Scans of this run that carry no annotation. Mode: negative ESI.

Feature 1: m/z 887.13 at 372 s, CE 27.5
mass: 826.62 825.81 824.60 823.54 809.51 766.44 765.64 764.74 739.57 738.58
norm. int.: 43 16 100 73 18 19 69 41 40 54

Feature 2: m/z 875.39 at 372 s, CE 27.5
mass: 812.64 811.63 753.66 752.61 743.79 742.69 741.62 727.56 726.60
norm. int.: 3 4 8 12 6 13 26 46 100

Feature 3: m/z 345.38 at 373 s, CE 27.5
mass: 331.27 314.36 313.28
norm. int.: 5 21 100

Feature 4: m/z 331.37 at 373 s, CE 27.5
mass: 331.29 314.25 313.33
norm. int.: 5 24 100

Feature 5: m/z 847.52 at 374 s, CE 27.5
mass: 803.02 797.67 786.58 785.69 713.47 700.63 686.54 685.47 406.42 405.50
norm. int.: 22 71 70 64 22 100 27 22 21 23

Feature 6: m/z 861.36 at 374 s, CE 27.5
mass: 800.60 799.76 798.70 798.03 783.43 740.59 739.60 738.80 713.53 712.40
norm. int.: 31 40 56 12 20 15 100 8 26 9

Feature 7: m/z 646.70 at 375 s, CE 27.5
mass: 628.63 617.61 616.64 614.69 406.37 391.40 390.42 365.43 364.40 263.29
norm. int.: 21 37 85 39 23 30 100 57 37 21

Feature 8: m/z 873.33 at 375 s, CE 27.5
mass: 828.70 811.80 810.78 797.80 796.69 752.70 751.43 741.64 726.72 725.97
norm. int.: 3 10 5 3 3 13 3 59 100 10

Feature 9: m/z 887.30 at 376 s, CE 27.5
mass: 854.92 825.83 824.57 823.53 766.63 765.45 740.68 739.62 738.48 726.58
norm. int.: 37 51 72 49 48 86 66 78 35 100

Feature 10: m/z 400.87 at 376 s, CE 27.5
mass: 400.83 295.92 294.86
norm. int.: 100 3 94

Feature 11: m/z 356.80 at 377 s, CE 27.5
mass: 312.69 312.06 311.08 308.39 294.97 284.21 229.58 189.13
norm. int.: 69 34 21 2 100 2 2 2

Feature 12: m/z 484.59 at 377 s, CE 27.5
mass: 458.79 440.79 400.89 378.92
norm. int.: 3 100 6 4

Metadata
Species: Rattus norvegicus
Instrument: Thermo Q Exactive Orbitrap
Sample: material: brain tissue; method: negative mode, reversed phase C18-PFP; chromatography: Reversed phase; ACE Excel 2 C18-PFP (100 x 2.1mm, 2um)
Dataset: Cocaine administration and withdrawal
Repository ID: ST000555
